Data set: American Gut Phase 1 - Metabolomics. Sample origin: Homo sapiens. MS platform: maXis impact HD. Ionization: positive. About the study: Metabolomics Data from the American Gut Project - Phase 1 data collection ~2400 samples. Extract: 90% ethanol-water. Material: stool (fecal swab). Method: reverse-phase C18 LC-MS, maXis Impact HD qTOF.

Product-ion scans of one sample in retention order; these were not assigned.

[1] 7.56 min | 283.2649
dominant [>50%] | 283.263
minor [4-15%] | 95.083 / 83.087
trace [<4%] | 182.116 / 85.099 / 79.055 / 89.061 / 112.120 / 139.112 / 259.885 / 281.281

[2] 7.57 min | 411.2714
dominant [>50%] | 411.276
minor [4-15%] | 119.087 / 86.091 / 247.128 / 111.070 / 207.218 / 145.101 / 164.151 / 149.127 / 394.364 / 395.349 / 202.132 / 309.148 / 409.332 / 163.148 / 201.145 / 385.297 / 400.270 / 83.087 / 112.119 / 159.116 / 391.320 / 177.129

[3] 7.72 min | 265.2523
dominant [>50%] | 265.255
major [15-50%] | 247.238
minor [4-15%] | 109.105 / 248.248 / 150.140 / 97.100 / 111.116 / 248.064 / 137.063 / 98.103 / 149.114 / 191.180 / 111.080 / 196.884 / 83.085 / 93.072 / 81.071 / 123.121 / 210.188 / 153.128 / 195.938 / 237.007

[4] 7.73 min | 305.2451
dominant [>50%] | 305.242
minor [4-15%] | 136.081 / 287.234 / 303.163 / 303.141 / 151.147 / 246.135
trace [<4%] | 142.096 / 79.052

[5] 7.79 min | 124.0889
dominant [>50%] | 124.087
trace [<4%] | 84.049 / 82.064 / 83.065

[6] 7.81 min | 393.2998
dominant [>50%] | 393.299
major [15-50%] | 368.194
minor [4-15%] | 194.104 / 391.200 / 275.326 / 177.166 / 251.180 / 172.121 / 196.011 / 305.237 / 203.178 / 283.062 / 147.083 / 328.948 / 391.345

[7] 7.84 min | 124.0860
dominant [>50%] | 124.087
trace [<4%] | 84.046 / 107.090

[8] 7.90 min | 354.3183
dominant [>50%] | 331.302
major [15-50%] | 313.291 / 354.320 / 332.313 / 295.284
minor [4-15%] | 75.027 / 352.319 / 131.091 / 352.286 / 148.086 / 352.263 / 125.137 / 159.122 / 101.043 / 93.070 / 95.082 / 173.135 / 334.259 / 93.037 / 157.969 / 241.201 / 79.003 / 127.094 / 179.176 / 287.850 / 294.270 / 338.335 / 117.065 / 285.264 / 307.188 / 85.050 / 178.081 / 190.906 / 314.287 / 339.677 / 223.148

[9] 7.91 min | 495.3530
dominant [>50%] | 311.294
major [15-50%] | 312.297 / 133.085 / 89.060
minor [4-15%] | 177.115 / 221.139 / 267.265 / 87.045 / 155.103

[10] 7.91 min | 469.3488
dominant [>50%] | 469.351
major [15-50%] | 466.534
minor [4-15%] | 311.295 / 466.302 / 467.307 / 467.538 / 227.212 / 254.142 / 135.118
trace [<4%] | 324.213 / 388.810 / 287.020 / 89.055 / 123.120 / 125.097 / 324.265 / 187.146 / 312.301 / 139.150 / 353.166 / 467.245 / 133.084 / 339.223 / 467.393 / 97.098 / 183.177 / 393.197 / 448.420 / 449.390 / 121.099 / 228.210 / 248.008 / 265.165 / 400.802 / 466.355 / 156.089

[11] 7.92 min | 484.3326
dominant [>50%] | 311.294
major [15-50%] | 312.301 / 267.271
minor [4-15%] | 89.061 / 109.101 / 95.084 / 111.117 / 351.198 / 177.114 / 133.087

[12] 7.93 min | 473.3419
dominant [>50%] | 311.294
major [15-50%] | 312.298 / 133.087 / 89.061
minor [4-15%] | 177.111 / 470.352 / 95.086 / 471.367 / 155.099 / 221.143

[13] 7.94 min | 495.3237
dominant [>50%] | 495.321
major [15-50%] | 311.295
minor [4-15%] | 133.085 / 312.299 / 89.060 / 177.111
trace [<4%] | 313.299 / 493.347

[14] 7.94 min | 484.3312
dominant [>50%] | 311.296
major [15-50%] | 312.295
minor [4-15%] | 97.101 / 177.114 / 133.087 / 96.087 / 481.356

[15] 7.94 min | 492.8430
dominant [>50%] | 311.294
major [15-50%] | 312.302 / 98.985 / 243.151 / 177.111
minor [4-15%] | 89.062 / 227.202 / 325.165 / 166.095 / 283.266 / 441.265 / 171.133 / 221.136 / 267.257 / 249.254 / 299.151 / 175.076 / 95.084 / 343.244 / 97.102 / 351.211 / 133.077 / 255.232 / 85.096 / 107.069 / 135.116 / 289.080 / 490.229 / 391.006

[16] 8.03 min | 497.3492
dominant [>50%] | 497.342 / 494.564
major [15-50%] | 495.574
minor [4-15%] | 270.326 / 123.116 / 319.369 / 98.989 / 495.315 / 455.411 / 454.404 / 360.297 / 439.341 / 457.354 / 188.100 / 155.014
trace [<4%] | 255.233 / 339.275 / 111.115 / 133.085 / 381.275 / 229.051 / 174.026 / 459.383 / 481.248 / 495.414 / 115.070 / 311.280 / 149.133 / 256.237 / 459.428 / 477.400 / 495.505 / 413.375 / 453.306

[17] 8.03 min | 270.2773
dominant [>50%] | 270.279
minor [4-15%] | 85.103 / 112.092 / 108.043 / 252.271 / 230.156 / 139.077 / 242.086
trace [<4%] | 224.075 / 230.139

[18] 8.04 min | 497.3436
dominant [>50%] | 497.345
minor [4-15%] | 494.572 / 495.569
trace [<4%] | 495.316 / 231.074 / 83.084 / 487.434 / 339.015 / 427.086 / 494.894 / 126.064 / 372.988 / 439.338 / 199.169 / 171.042 / 224.207 / 479.846 / 109.099 / 155.183 / 361.310 / 209.191 / 318.324 / 378.383 / 495.812

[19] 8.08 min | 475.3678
dominant [>50%] | 311.293
major [15-50%] | 283.262 / 312.300
minor [4-15%] | 429.192 / 103.035 / 121.017 / 95.087 / 466.776 / 285.185 / 305.252 / 117.090 / 110.107 / 459.349

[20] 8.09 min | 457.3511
dominant [>50%] | 311.297 / 457.357
major [15-50%] | 135.112
minor [4-15%] | 312.299 / 455.391 / 149.136 / 97.100 / 120.064 / 441.333 / 85.026 / 195.065 / 262.131 / 119.084 / 177.120 / 219.142 / 379.338 / 455.497 / 105.047 / 297.245 / 437.333 / 229.124 / 396.760 / 152.150 / 201.128 / 455.330

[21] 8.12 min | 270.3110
dominant [>50%] | 270.314
minor [4-15%] | 84.090 / 149.092 / 127.148 / 232.250 / 254.208

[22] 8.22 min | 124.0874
dominant [>50%] | 124.087
trace [<4%] | 83.061 / 84.045 / 107.062

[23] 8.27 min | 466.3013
dominant [>50%] | 466.300
major [15-50%] | 341.286 / 89.061 / 161.128 / 126.019 / 149.128
minor [4-15%] | 299.274 / 135.116 / 189.165 / 356.186 / 143.997 / 177.164 / 301.064 / 284.765 / 340.206 / 427.349 / 445.368 / 464.698 / 217.082 / 242.280 / 291.139 / 300.068 / 111.069 / 181.050 / 243.284 / 327.313 / 203.174 / 283.178 / 313.276 / 321.262 / 117.070 / 227.043 / 319.181 / 342.994 / 450.235 / 162.136

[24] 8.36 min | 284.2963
dominant [>50%] | 284.299
minor [4-15%] | 99.120 / 179.125 / 239.183 / 148.072 / 239.150 / 113.133 / 209.133 / 145.096 / 265.194 / 267.159 / 89.062 / 128.060 / 180.172 / 211.133 / 101.061 / 181.110 / 111.120

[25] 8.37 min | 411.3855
dominant [>50%] | 109.102
major [15-50%] | 127.110
minor [4-15%] | 111.114 / 231.207 / 409.193 / 265.193 / 411.381 / 334.685 / 129.095 / 393.328 / 151.117 / 83.082 / 301.133 / 395.371 / 215.129 / 93.074 / 196.125 / 267.269 / 291.187 / 409.381 / 131.084 / 291.151 / 317.287 / 171.137 / 97.095 / 395.231

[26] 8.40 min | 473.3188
dominant [>50%] | 361.192 / 473.313
major [15-50%] | 305.131 / 417.253 / 249.068 / 362.202
minor [4-15%] | 471.326 / 418.253 / 306.130 / 147.120 / 419.266

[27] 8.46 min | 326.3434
dominant [>50%] | 284.295
major [15-50%] | 324.322 / 285.303
minor [4-15%] | 162.898 / 235.171 / 99.119 / 177.122 / 186.181 / 286.299 / 322.814 / 324.282 / 97.063

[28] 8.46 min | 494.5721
dominant [>50%] | 494.567
trace [<4%] | 415.236 / 363.062 / 198.113 / 332.268 / 156.098 / 157.124 / 478.402 / 181.122 / 75.042 / 155.006 / 467.848 / 179.141 / 453.345 / 167.005 / 416.290 / 265.180 / 361.316 / 377.347 / 456.405 / 325.287 / 242.286 / 435.379 / 137.099 / 243.288 / 133.095 / 492.551 / 137.134

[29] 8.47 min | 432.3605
dominant [>50%] | 191.106 / 432.360
major [15-50%] | 98.984 / 164.085
minor [4-15%] | 165.088 / 152.084 / 151.074 / 116.996 / 189.092 / 192.111 / 414.350 / 135.084 / 176.082

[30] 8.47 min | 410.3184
dominant [>50%] | 410.318 / 151.074
major [15-50%] | 109.101
minor [4-15%] | 150.068 / 211.115 / 191.177 / 275.191 / 206.132 / 265.254 / 189.094 / 121.102 / 124.120 / 190.106 / 93.866 / 123.121 / 191.103 / 213.164 / 113.000 / 81.071 / 217.196 / 353.241 / 220.144 / 243.119 / 137.131 / 147.109

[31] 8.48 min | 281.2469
dominant [>50%] | 84.081 / 240.256 / 239.235 / 221.122
major [15-50%] | 266.281 / 155.128 / 185.882 / 149.021 / 83.089 / 85.031 / 133.102 / 239.033

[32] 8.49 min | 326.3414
dominant [>50%] | 284.295 / 326.340
major [15-50%] | 285.295
minor [4-15%] | 286.306 / 324.278 / 130.125 / 133.094 / 238.111

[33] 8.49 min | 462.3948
dominant [>50%] | 151.077 / 462.393
major [15-50%] | 168.102
minor [4-15%] | 341.279 / 253.204 / 159.115 / 405.279 / 151.006 / 419.256 / 445.377 / 175.146 / 127.077 / 259.871 / 308.245 / 165.094 / 152.080 / 177.123 / 403.365 / 460.371 / 207.142 / 348.179 / 294.159 / 126.063 / 144.036 / 95.088 / 127.109 / 161.138 / 255.194 / 127.037 / 167.089 / 192.152 / 213.163 / 311.297 / 349.171 / 424.775 / 428.372

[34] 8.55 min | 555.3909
dominant [>50%] | 555.386
major [15-50%] | 119.087
minor [4-15%] | 133.101 / 552.430 / 109.102 / 553.439 / 121.105 / 553.398 / 135.121 / 131.085 / 552.359
trace [<4%] | 553.533 / 273.196 / 81.071 / 115.892 / 345.250 / 120.080 / 159.119 / 534.486 / 94.074 / 245.229 / 312.299 / 373.313 / 112.851 / 277.216 / 285.220 / 124.093 / 91.057 / 98.987 / 110.101 / 252.883 / 283.207 / 243.190 / 275.204 / 151.111 / 255.213

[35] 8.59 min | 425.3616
dominant [>50%] | 425.360
major [15-50%] | 423.306
trace [<4%] | 407.360 / 411.386 / 129.907 / 165.100 / 163.149 / 141.090 / 203.131 / 215.134 / 237.125 / 259.065 / 174.104 / 283.134 / 377.281 / 147.118 / 229.194 / 279.218 / 315.265 / 93.074 / 137.136 / 145.085 / 201.132 / 285.244 / 360.295 / 285.806 / 423.359 / 121.100 / 122.104 / 423.444 / 219.172 / 277.219

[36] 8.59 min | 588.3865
dominant [>50%] | 588.389
major [15-50%] | 227.201 / 117.091
minor [4-15%] | 115.114 / 311.296 / 175.134 / 101.070 / 586.403 / 233.171 / 291.212 / 199.163 / 173.152 / 345.332 / 124.006 / 186.131 / 228.207 / 167.109 / 319.137 / 583.388 / 585.917 / 573.461
trace [<4%] | 372.248 / 107.084 / 366.257 / 97.103 / 117.052 / 221.140 / 161.127 / 189.137 / 291.178 / 309.260 / 174.142 / 234.181

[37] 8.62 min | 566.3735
dominant [>50%] | 566.376
minor [4-15%] | 227.204 / 282.279 / 476.358 / 228.207 / 119.091 / 209.132 / 184.121 / 123.117 / 274.752 / 198.144 / 309.322 / 159.125
trace [<4%] | 564.056 / 115.038 / 333.198 / 563.439 / 146.111 / 141.053 / 239.174 / 124.008 / 315.171 / 183.122 / 199.167 / 291.934 / 523.410 / 81.072 / 120.089 / 197.080 / 245.188 / 329.231 / 417.367 / 530.860

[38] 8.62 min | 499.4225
dominant [>50%] | 160.076
major [15-50%] | 499.425
minor [4-15%] | 161.080 / 177.101 / 497.383 / 496.575 / 482.404 / 98.985 / 482.461

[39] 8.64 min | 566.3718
dominant [>50%] | 566.373
major [15-50%] | 227.199
minor [4-15%] | 310.309 / 282.274 / 563.900 / 476.362 / 563.354 / 145.101 / 564.396 / 283.254 / 265.220 / 175.133
trace [<4%] | 345.234 / 531.222 / 564.457 / 311.296 / 211.154 / 137.018 / 563.512 / 194.096 / 219.174 / 296.925 / 476.161 / 539.274 / 155.102 / 327.338 / 485.321 / 213.149 / 257.192 / 301.294 / 222.196 / 445.234

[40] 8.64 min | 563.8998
dominant [>50%] | 227.203 / 282.280
major [15-50%] | 281.303 / 283.256 / 283.284 / 310.313 / 561.488 / 563.902 / 228.174 / 135.107 / 311.293 / 323.220 / 498.870 / 560.354 / 561.327 / 183.147 / 562.336 / 162.057 / 509.406 / 262.255 / 401.890
minor [4-15%] | 85.104 / 185.119 / 128.064 / 255.202 / 416.246 / 324.265 / 345.260 / 527.493 / 561.149 / 209.132 / 334.237 / 519.200 / 561.411
